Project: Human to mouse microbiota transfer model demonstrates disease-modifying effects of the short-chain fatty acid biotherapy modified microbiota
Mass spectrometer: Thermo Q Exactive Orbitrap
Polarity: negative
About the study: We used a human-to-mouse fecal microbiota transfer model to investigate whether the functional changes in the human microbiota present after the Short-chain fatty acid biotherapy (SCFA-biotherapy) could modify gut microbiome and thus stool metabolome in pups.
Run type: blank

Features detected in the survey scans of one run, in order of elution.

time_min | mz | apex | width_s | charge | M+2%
24.12 | 500.7856 | 3.0e4 | 17 | - | -
24.15 | 94.9925 | 5.0e4 | 4 | - | -
24.15 | 204.9309 | 3.7e4 | 55 | - | -
24.15 | 441.8150 | 2.9e4 | 21 | - | -
24.17 | 367.8543 | 3.4e4 | 119 | - | -
24.19 | 323.8722 | 3.1e4 | 35 | - | -
24.20 | 132.0565 | 3.2e4 | 165 | - | -
24.24 | 90.9809 | 3.5e4 | 9 | - | -
24.27 | 596.7543 | 3.3e4 | 9 | - | -
24.30 | 472.8025 | 3.2e4 | 55 | - | -
24.32 | 332.8421 | 2.9e4 | 12 | - | -
24.33 | 284.8959 | 4.0e4 | 113 | - | -
24.35 | 328.3632 | 2.9e4 | 182 | - | -
24.37 | 94.9926 | 6.2e4 | 14 | - | -
24.38 | 272.8868 | 2.9e4 | 19 | - | -
24.45 | 352.8381 | 3.7e4 | 68 | - | -
24.45 | 359.8666 | 3.2e4 | 109 | - | -
24.46 | 171.0663 | 3.1e4 | 233 | - | -
24.46 | 262.8885 | 3.1e4 | 22 | - | -
24.50 | 405.8192 | 3.1e4 | 39 | - | -
24.50 | 491.7904 | 2.9e4 | 10 | - | -
24.53 | 511.7822 | 3.0e4 | 10 | - | -
24.56 | 199.9100 | 3.0e4 | 19 | - | -
24.58 | 282.8993 | 3.7e4 | 73 | - | -
24.59 | 94.9926 | 6.6e4 | 15 | - | -
24.64 | 204.9312 | 3.9e4 | 41 | - | -
24.69 | 90.9612 | 4.4e4 | 23 | - | -
24.72 | 411.8346 | 3.3e4 | 22 | - | -
24.72 | 367.8541 | 3.1e4 | 53 | - | -
24.72 | 396.8276 | 2.9e4 | 75 | - | -
24.74 | 185.1054 | 3.4e4 | 79 | - | -
24.76 | 408.8281 | 3.7e4 | 78 | - | -
24.76 | 257.4114 | 3.2e4 | 96 | - | -
24.81 | 489.7898 | 3.3e4 | 17 | - | -
24.82 | 90.9655 | 3.0e4 | 11 | - | -
24.85 | 287.8883 | 3.1e4 | 48 | - | -
24.85 | 323.8720 | 3.0e4 | 10 | - | -
24.87 | 316.8657 | 3.4e4 | 57 | - | -
24.87 | 90.9769 | 3.0e4 | 11 | - | -
24.87 | 550.7613 | 2.9e4 | 28 | - | -
24.90 | 434.8396 | 2.9e4 | 28 | - | -
24.95 | 94.9924 | 6.6e4 | 6 | - | -
24.98 | 480.7920 | 3.6e4 | 24 | - | -
25.00 | 90.9610 | 3.2e4 | 9 | - | -
25.05 | 458.8017 | 3.5e4 | 55 | - | -
25.05 | 357.8564 | 3.4e4 | 6 | - | -
25.05 | 533.7752 | 3.0e4 | 43 | - | -
25.07 | 287.3895 | 2.9e4 | 30 | - | -
25.08 | 262.8885 | 3.5e4 | 43 | - | -
25.08 | 138.0671 | 3.2e4 | 135 | - | -
25.10 | 358.8545 | 3.7e4 | 20 | - | -
25.13 | 94.9926 | 7.3e4 | 11 | - | -
25.13 | 90.9652 | 3.4e4 | 19 | - | -
25.16 | 394.8232 | 3.1e4 | 18 | - | -
25.16 | 120.0566 | 3.0e4 | 139 | - | -
25.16 | 287.8875 | 2.9e4 | 15 | - | -
25.18 | 427.8093 | 3.3e4 | 62 | - | -
25.21 | 312.8599 | 3.3e4 | 34 | - | -
25.29 | 316.8657 | 4.0e4 | 9 | - | -
25.29 | 572.7509 | 2.9e4 | 6 | - | -
25.33 | 90.9611 | 4.0e4 | 18 | - | -
25.33 | 367.8532 | 3.3e4 | 25 | - | -
25.34 | 376.8543 | 2.9e4 | 8 | - | -
25.44 | 500.7876 | 3.3e4 | 6 | - | -
25.47 | 118.9661 | 1.0e5 | 217 | - | -
25.47 | 358.8549 | 4.2e4 | 24 | - | -
25.49 | 550.7595 | 3.0e4 | 13 | - | -
25.50 | 261.8904 | 6.8e4 | 272 | - | -
25.50 | 368.8673 | 2.9e4 | 28 | - | -
25.52 | 102.9886 | 5.2e4 | 290 | - | -
25.52 | 273.8985 | 3.4e4 | 39 | - | -
25.52 | 187.9305 | 2.9e4 | 48 | - | -
25.55 | 441.8133 | 3.2e4 | 10 | - | -
25.55 | 316.8657 | 3.2e4 | 25 | - | -
25.55 | 394.8233 | 3.1e4 | 42 | - | -
25.57 | 265.9098 | 3.1e4 | 48 | - | -
25.58 | 290.8663 | 3.3e4 | 89 | - | -
25.60 | 472.8020 | 3.4e4 | 6 | - | -
25.60 | 427.8088 | 3.4e4 | 19 | - | -
25.62 | 190.9747 | 2.9e4 | 239 | - | -
25.62 | 138.9414 | 2.9e4 | 20 | - | -
25.63 | 90.9650 | 4.0e4 | 55 | - | -
25.63 | 272.8870 | 3.9e4 | 43 | - | -
25.63 | 185.1053 | 3.0e4 | 12 | - | -
25.65 | 199.9099 | 3.4e4 | 17 | - | -
25.65 | 292.8562 | 3.1e4 | 5 | - | -
25.68 | 241.8946 | 7.3e4 | 215 | - | -
25.70 | 90.9796 | 4.4e4 | 19 | - | -
25.71 | 405.8193 | 3.3e4 | 37 | - | -
25.73 | 94.9926 | 8.0e4 | 37 | - | -
25.73 | 90.9608 | 3.0e4 | 6 | - | -
25.76 | 442.8244 | 3.0e4 | 30 | - | -
25.78 | 385.8245 | 3.0e4 | 5 | - | -
25.80 | 90.9769 | 3.3e4 | 42 | - | -
25.80 | 250.8996 | 2.9e4 | 15 | - | -
25.81 | 352.8383 | 4.0e4 | 77 | - | -
25.81 | 207.9530 | 3.4e4 | 235 | - | -
25.83 | 238.9068 | 5.7e4 | 124 | - | -
25.83 | 377.8350 | 4.7e4 | 24 | - | -
25.86 | 302.8649 | 7.2e4 | 186 | - | -
25.91 | 254.9012 | 3.5e4 | 76 | - | -
25.91 | 212.9156 | 3.3e4 | 13 | - | -
25.91 | 154.0257 | 2.9e4 | 75 | - | -
25.92 | 224.9263 | 3.3e4 | 65 | - | -
25.92 | 345.8464 | 2.9e4 | 38 | - | -
25.94 | 90.9609 | 4.6e4 | 12 | - | -
25.94 | 386.8344 | 3.2e4 | 86 | - | -
25.96 | 178.9508 | 8.3e4 | 395 | - | -
25.96 | 133.9850 | 6.3e4 | 386 | - | -
25.96 | 522.7751 | 3.1e4 | 6 | - | -
26.01 | 90.9650 | 3.0e4 | 32 | - | -
26.02 | 190.9516 | 4.4e4 | 431 | - | -
26.07 | 385.8243 | 3.0e4 | 19 | - | -
26.09 | 94.9926 | 7.9e4 | 57 | - | -
26.09 | 92.9672 | 4.0e4 | 404 | - | -
26.09 | 295.8747 | 3.5e4 | 90 | - | -
26.09 | 170.0569 | 3.0e4 | 107 | - | -
26.09 | 112.0151 | 2.9e4 | 17 | - | -
26.10 | 439.8162 | 3.7e4 | 70 | - | -
26.12 | 542.7724 | 3.1e4 | 10 | - | -
26.14 | 503.7941 | 3.5e4 | 27 | - | -
26.15 | 316.8657 | 3.1e4 | 50 | - | -
26.15 | 469.7957 | 2.9e4 | 23 | - | -
26.17 | 314.8809 | 8.5e4 | 364 | - | -
26.17 | 447.8046 | 4.1e4 | 58 | - | -
26.17 | 427.8095 | 3.3e4 | 17 | - | -
26.18 | 330.8561 | 3.0e4 | 73 | - | -
26.20 | 90.9806 | 5.3e4 | 7 | - | -
26.23 | 286.8891 | 7.8e4 | 94 | - | -
26.25 | 483.7979 | 3.5e4 | 14 | - | -
26.26 | 530.7644 | 2.9e4 | 17 | - | -
26.28 | 150.9592 | 1.0e5 | 366 | - | -
26.28 | 345.8464 | 3.0e4 | 18 | - | -
26.31 | 396.8270 | 3.1e4 | 119 | - | -
26.31 | 90.9771 | 3.0e4 | 29 | - | -
26.31 | 533.7732 | 2.9e4 | 28 | - | -
26.35 | 189.9550 | 3.8e4 | 399 | - | -
26.36 | 149.9624 | 9.5e4 | 366 | - | -
26.36 | 133.0182 | 3.2e4 | 151 | - | -
26.39 | 500.7856 | 3.8e4 | 63 | - | -
26.39 | 130.9637 | 3.2e4 | 171 | - | -
26.41 | 394.8234 | 3.2e4 | 24 | - | -
26.43 | 315.8829 | 4.1e4 | 123 | - | -
26.43 | 224.9265 | 2.9e4 | 31 | - | -
26.46 | 291.8684 | 5.4e4 | 118 | - | -
26.46 | 419.8211 | 3.4e4 | 132 | - | -
26.46 | 92.9754 | 3.4e4 | 408 | - | -
26.46 | 208.9497 | 3.3e4 | 53 | - | -
26.46 | 304.8756 | 2.9e4 | 35 | - | -
26.47 | 257.4114 | 3.5e4 | 66 | - | -
26.47 | 550.7604 | 3.5e4 | 40 | - | -
26.47 | 257.9097 | 3.2e4 | 77 | - | -
26.49 | 304.9198 | 3.6e4 | 46 | - | -
26.51 | 287.3894 | 3.0e4 | 81 | - | -
26.52 | 335.8505 | 7.9e4 | 60 | - | -
26.52 | 317.8815 | 3.4e4 | 28 | - | -
26.52 | 309.8930 | 3.4e4 | 8 | - | -
26.52 | 542.7718 | 3.1e4 | 31 | - | -
26.54 | 444.7977 | 3.3e4 | 53 | - | -
26.56 | 458.8007 | 3.2e4 | 22 | - | -
26.56 | 272.8876 | 3.1e4 | 43 | - | -
26.57 | 293.8648 | 3.3e4 | 38 | - | -
26.59 | 361.8374 | 3.4e4 | 13 | - | -
26.59 | 332.8427 | 3.0e4 | 53 | - | -
26.60 | 367.8542 | 3.7e4 | 35 | - | -
26.62 | 472.8033 | 3.9e4 | 8 | - | -
26.62 | 298.3856 | 3.5e4 | 10 | - | -
26.65 | 249.8834 | 5.8e4 | 87 | - | -
26.65 | 440.8160 | 4.0e4 | 38 | - | -
26.65 | 328.3631 | 3.3e4 | 43 | - | -
26.65 | 511.7824 | 3.2e4 | 8 | - | -
26.67 | 438.8057 | 3.2e4 | 12 | - | -
26.68 | 492.7980 | 4.2e4 | 112 | - | -
26.68 | 108.0453 | 3.5e4 | 117 | - | -
26.70 | 397.8314 | 6.7e4 | 45 | - | -
26.70 | 160.9358 | 3.9e4 | 477 | - | -
26.72 | 288.9009 | 5.3e4 | 115 | - | -
26.72 | 204.9315 | 4.7e4 | 121 | - | -
26.72 | 483.7988 | 2.9e4 | 15 | - | -
26.73 | 230.9107 | 4.8e4 | 206 | - | -
26.73 | 223.9248 | 4.6e4 | 56 | - | -
26.73 | 306.8834 | 4.2e4 | 48 | - | -
26.73 | 480.7915 | 3.6e4 | 35 | - | -
26.75 | 322.8613 | 1.2e5 | 426 | - | -
26.75 | 254.9013 | 3.4e4 | 55 | - | -
26.76 | 348.8727 | 3.4e4 | 15 | - | -
26.78 | 339.8705 | 5.6e4 | 58 | - | -
26.80 | 442.8254 | 3.9e4 | 48 | - | -
26.80 | 354.8716 | 3.6e4 | 147 | - | -
26.80 | 634.7319 | 3.0e4 | 6 | - | -
26.81 | 534.7820 | 4.3e4 | 16 | - | -
26.81 | 376.8535 | 4.0e4 | 32 | - | -
26.81 | 385.8238 | 3.7e4 | 42 | - | -
26.81 | 453.8220 | 3.3e4 | 26 | - | -
26.81 | 157.9464 | 2.9e4 | 14 | - | -
26.83 | 494.7976 | 4.1e4 | 30 | - | -
26.83 | 231.9134 | 3.3e4 | 36 | - | -
26.83 | 503.7954 | 3.1e4 | 34 | - | -
26.83 | 391.8409 | 3.1e4 | 26 | - | -
26.83 | 461.8090 | 2.9e4 | 31 | - | -
26.85 | 282.8691 | 6.3e4 | 23 | - | -
26.85 | 586.7550 | 3.5e4 | 22 | - | -
26.85 | 689.7128 | 2.9e4 | 9 | - | -
26.86 | 196.9355 | 8.2e4 | 68 | - | -
26.86 | 90.9813 | 4.1e4 | 18 | - | -
26.86 | 489.7895 | 4.0e4 | 12 | - | -
26.86 | 352.8936 | 3.5e4 | 43 | - | -
26.86 | 353.8496 | 3.5e4 | 80 | - | -
26.86 | 90.9650 | 3.2e4 | 38 | - | -
26.86 | 433.8261 | 3.1e4 | 16 | - | -
26.86 | 495.8062 | 3.1e4 | 13 | - | -
26.86 | 372.8553 | 2.9e4 | 13 | - | -
26.88 | 358.8547 | 5.0e4 | 55 | - | -
26.88 | 359.8663 | 4.2e4 | 44 | - | -
26.88 | 408.8279 | 4.1e4 | 79 | - | -
26.88 | 323.8719 | 3.6e4 | 104 | - | -
26.88 | 427.8091 | 3.2e4 | 44 | - | -
26.88 | 284.8962 | 3.2e4 | 34 | - | -
26.88 | 326.8803 | 2.9e4 | 17 | - | -
26.88 | 525.7849 | 2.9e4 | 11 | - | -
26.89 | 388.8322 | 9.2e4 | 72 | - | -
26.89 | 347.8585 | 9.0e4 | 85 | 2 | -
26.89 | 94.9925 | 6.7e4 | 5 | - | -
26.89 | 200.9327 | 5.5e4 | 198 | - | -
26.89 | 405.8200 | 3.8e4 | 58 | - | -
26.89 | 309.8927 | 3.4e4 | 13 | - | -
26.89 | 553.7686 | 3.2e4 | 38 | - | -
26.89 | 678.7112 | 2.9e4 | 7 | - | -
26.91 | 394.8492 | 8.2e4 | 30 | - | -
26.91 | 260.8803 | 3.8e4 | 154 | - | -
26.93 | 300.8939 | 3.4e4 | 23 | - | -
26.93 | 248.9267 | 3.0e4 | 7 | - | -
26.93 | 281.9063 | 2.9e4 | 95 | - | -
26.94 | 273.8984 | 3.8e4 | 59 | - | -
26.94 | 298.3861 | 3.2e4 | 13 | - | -
26.94 | 174.9741 | 3.1e4 | 11 | - | -
26.96 | 355.8465 | 5.8e4 | 62 | - | -
26.96 | 308.8819 | 4.1e4 | 16 | - | -
26.96 | 409.8392 | 3.6e4 | 43 | - | -
26.96 | 286.9220 | 3.3e4 | 71 | - | -
26.96 | 265.9098 | 3.1e4 | 75 | - | -
26.97 | 350.8676 | 7.0e4 | 29 | - | -
26.97 | 317.8814 | 3.4e4 | 23 | - | -
26.97 | 90.9616 | 3.3e4 | 8 | - | -
26.97 | 206.9371 | 3.3e4 | 108 | - | -
26.97 | 200.9415 | 2.9e4 | 21 | - | -
26.99 | 295.3775 | 3.9e4 | 102 | - | -
26.99 | 368.8673 | 3.7e4 | 68 | - | -
26.99 | 483.7983 | 3.6e4 | 4 | - | -
26.99 | 392.8516 | 3.2e4 | 12 | - | -
27.01 | 362.8537 | 9.5e4 | 463 | - | -
27.01 | 380.8483 | 4.7e4 | 60 | - | -
27.01 | 341.8673 | 4.1e4 | 19 | - | -
27.01 | 411.8351 | 3.6e4 | 5 | - | -
27.01 | 434.8399 | 3.6e4 | 43 | - | -
27.01 | 486.8087 | 3.0e4 | 14 | - | -
27.04 | 138.9413 | 3.0e4 | 68 | - | -
27.05 | 114.9861 | 4.0e4 | 225 | - | -
27.05 | 280.8732 | 3.9e4 | 8 | - | -
27.07 | 154.0255 | 5.4e4 | 12 | - | -
27.07 | 110.9343 | 3.7e4 | 4 | - | -
27.07 | 216.7799 | 3.7e4 | 7 | - | -
27.07 | 118.0145 | 3.6e4 | 7 | - | -
27.07 | 155.0097 | 3.4e4 | 10 | - | -
27.09 | 102.0194 | 1.1e5 | 29 | - | -
27.09 | 108.9372 | 1.0e5 | 8 | - | -
27.09 | 115.0146 | 9.6e4 | 13 | - | -
27.09 | 144.0300 | 7.5e4 | 37 | - | -
27.09 | 139.0146 | 7.2e4 | 24 | - | -
27.09 | 94.0045 | 7.1e4 | 11 | - | -
27.09 | 130.0143 | 6.8e4 | 28 | - | -
27.09 | 329.1522 | 6.7e4 | 7 | - | -
27.09 | 142.0255 | 5.7e4 | 11 | - | -
27.09 | 103.0035 | 5.6e4 | 29 | - | -
27.09 | 174.9086 | 5.0e4 | 6 | - | -
27.09 | 88.0038 | 4.9e4 | 9 | - | -
27.09 | 85.0041 | 4.6e4 | 7 | - | -
27.09 | 109.0041 | 4.4e4 | 7 | - | -
27.09 | 112.9991 | 4.3e4 | 13 | - | -
27.09 | 327.1807 | 4.0e4 | 9 | - | -
27.09 | 132.0301 | 3.7e4 | 17 | - | -
27.09 | 174.8280 | 3.0e4 | 6 | - | -
27.10 | 86.0245 | 1.2e5 | 14 | - | -
27.10 | 172.8301 | 9.9e4 | 7 | - | -
27.10 | 168.8359 | 9.0e4 | 6 | - | -
27.10 | 161.0120 | 5.9e4 | 5 | - | -
27.10 | 277.2168 | 5.8e4 | 40 | - | -
27.10 | 124.0151 | 5.3e4 | 13 | - | -
27.10 | 328.1546 | 4.1e4 | 11 | - | -
27.10 | 242.1753 | 3.9e4 | 5 | - | -
27.10 | 168.9804 | 3.7e4 | 7 | - | -
27.10 | 169.0251 | 3.5e4 | 13 | - | -
27.10 | 158.9438 | 3.2e4 | 7 | - | -
27.10 | 212.9375 | 3.1e4 | 4 | - | -
27.12 | 118.9515 | 1.1e5 | 9 | - | -
27.12 | 123.9885 | 1.1e5 | 24 | - | -
27.12 | 126.0195 | 7.3e4 | 42 | - | -
27.12 | 233.9237 | 6.8e4 | 9 | - | -
27.12 | 156.9080 | 5.9e4 | 20 | - | -
27.12 | 134.8944 | 5.7e4 | 8 | - | -
27.12 | 136.0151 | 5.2e4 | 13 | - | -
27.12 | 162.0558 | 5.1e4 | 17 | - | -
27.12 | 192.1152 | 5.0e4 | 9 | - | -
27.12 | 180.9259 | 4.8e4 | 8 | - | -
27.12 | 136.9577 | 4.4e4 | 6 | - | -
27.12 | 171.0409 | 4.3e4 | 6 | - | -
27.12 | 132.0662 | 4.1e4 | 9 | - | -
27.12 | 167.9830 | 3.9e4 | 7 | - | -
27.12 | 193.0501 | 3.2e4 | 10 | - | -
27.13 | 199.0471 | 9.9e4 | 7 | - | -
27.13 | 287.9111 | 9.4e4 | 5 | - | -
27.13 | 94.0296 | 9.2e4 | 17 | - | -
27.13 | 391.9073 | 9.1e4 | 7 | - | -
27.13 | 116.0351 | 8.9e4 | 14 | - | -
27.13 | 377.1362 | 8.8e4 | 6 | - | -
27.13 | 118.0507 | 8.1e4 | 12 | - | -
27.13 | 127.0147 | 7.7e4 | 40 | - | -
27.13 | 167.0459 | 7.2e4 | 14 | - | -
27.13 | 249.1493 | 7.0e4 | 20 | - | -
27.13 | 180.0411 | 6.7e4 | 27 | - | -
27.13 | 171.0771 | 6.7e4 | 9 | - | -
27.13 | 119.0349 | 5.8e4 | 31 | - | -
27.13 | 133.0868 | 5.2e4 | 9 | - | -
27.13 | 183.0773 | 5.0e4 | 11 | - | -
27.13 | 157.9760 | 4.8e4 | 6 | - | -
27.13 | 295.9200 | 4.7e4 | 6 | - | -
27.13 | 166.0257 | 4.1e4 | 7 | - | -
27.13 | 214.9136 | 4.1e4 | 7 | - | -
27.13 | 170.0820 | 3.5e4 | 15 | - | -
27.13 | 94.9248 | 3.0e4 | 6 | - | -
27.15 | 160.8418 | 1.2e5 | 7 | - | -
27.15 | 155.0459 | 1.1e5 | 18 | - | -
27.15 | 87.0085 | 1.1e5 | 52 | - | -
27.15 | 271.0604 | 1.0e5 | 7 | - | -
27.15 | 130.9570 | 9.8e4 | 6 | - | -
27.15 | 137.0466 | 9.6e4 | 15 | - | -
27.15 | 185.1542 | 9.5e4 | 9 | - | -
27.15 | 141.0667 | 9.2e4 | 11 | - | -
27.15 | 153.0667 | 9.1e4 | 11 | - | -
27.15 | 170.0569 | 9.0e4 | 7 | - | -
27.15 | 310.9015 | 8.4e4 | 7 | - | -
27.15 | 182.0568 | 8.3e4 | 12 | - | -
27.15 | 147.0306 | 8.2e4 | 9 | - | -
27.15 | 315.9278 | 8.2e4 | 6 | - | -
27.15 | 211.9308 | 7.8e4 | 7 | - | -
27.15 | 130.0507 | 7.7e4 | 15 | - | -
27.15 | 157.0614 | 7.5e4 | 18 | - | -
27.15 | 169.0616 | 7.4e4 | 18 | - | -
27.15 | 88.0402 | 7.4e4 | 19 | - | -
27.15 | 156.0413 | 7.2e4 | 13 | - | -
27.15 | 364.8885 | 7.1e4 | 6 | - | -
27.15 | 155.9466 | 6.8e4 | 9 | - | -
27.15 | 165.0667 | 6.7e4 | 20 | - | -
27.15 | 188.0309 | 6.7e4 | 7 | - | -
27.15 | 215.0420 | 6.7e4 | 11 | - | -
27.15 | 203.0569 | 6.1e4 | 11 | - | -
27.15 | 164.0714 | 5.7e4 | 13 | - | -
27.15 | 152.9390 | 5.6e4 | 4 | - | -
27.15 | 117.0303 | 5.5e4 | 18 | - | -
27.15 | 131.0459 | 4.9e4 | 7 | - | -
27.15 | 313.2381 | 4.8e4 | 16 | - | -
27.15 | 158.0819 | 4.7e4 | 14 | - | -
27.15 | 228.9148 | 3.9e4 | 7 | - | -
27.16 | 292.8909 | 1.0e5 | 7 | - | -
27.16 | 176.9289 | 1.0e5 | 7 | - | -
27.16 | 180.0775 | 8.3e4 | 10 | - | -
27.16 | 168.0415 | 8.2e4 | 16 | - | -
27.16 | 178.9626 | 7.8e4 | 10 | - | -
27.16 | 140.0351 | 7.7e4 | 20 | - | -
27.16 | 98.0609 | 7.6e4 | 11 | - | -
27.16 | 104.0252 | 7.3e4 | 10 | - | -
27.16 | 97.0040 | 6.8e4 | 8 | - | -
27.16 | 194.0567 | 6.6e4 | 11 | - | -
27.16 | 234.9318 | 6.5e4 | 14 | - | -
27.16 | 316.8840 | 6.5e4 | 5 | - | -
27.16 | 158.0459 | 6.2e4 | 14 | - | -
27.16 | 136.0402 | 6.2e4 | 20 | - | -
27.16 | 246.0568 | 6.1e4 | 11 | - | -
27.16 | 406.9013 | 6.1e4 | 9 | - | -
27.16 | 188.9651 | 5.5e4 | 8 | - | -
27.16 | 162.0307 | 5.4e4 | 9 | - | -
27.16 | 181.0724 | 5.1e4 | 6 | - | -
27.16 | 181.0504 | 5.0e4 | 8 | - | -
27.16 | 149.0604 | 4.9e4 | 9 | - | -
27.16 | 117.0918 | 4.9e4 | 12 | - | -
27.16 | 190.0506 | 4.8e4 | 11 | - | -
27.16 | 232.9357 | 4.4e4 | 6 | - | -
27.16 | 311.2222 | 4.0e4 | 5 | - | -
27.16 | 198.0774 | 3.7e4 | 13 | - | -
27.16 | 104.0351 | 3.7e4 | 12 | - | -
27.16 | 183.0409 | 3.5e4 | 9 | - | -
27.16 | 220.1784 | 3.0e4 | 8 | - | -
27.18 | 414.8728 | 1.2e5 | 7 | - | -
27.18 | 100.0401 | 1.2e5 | 41 | - | -
27.18 | 120.0201 | 9.9e4 | 10 | - | -
27.18 | 164.8996 | 9.4e4 | 12 | - | -
27.18 | 142.0506 | 9.2e4 | 38 | - | -
27.18 | 140.0714 | 9.2e4 | 23 | - | -
27.18 | 127.0398 | 8.8e4 | 18 | - | -
27.18 | 156.0664 | 8.4e4 | 56 | - | -
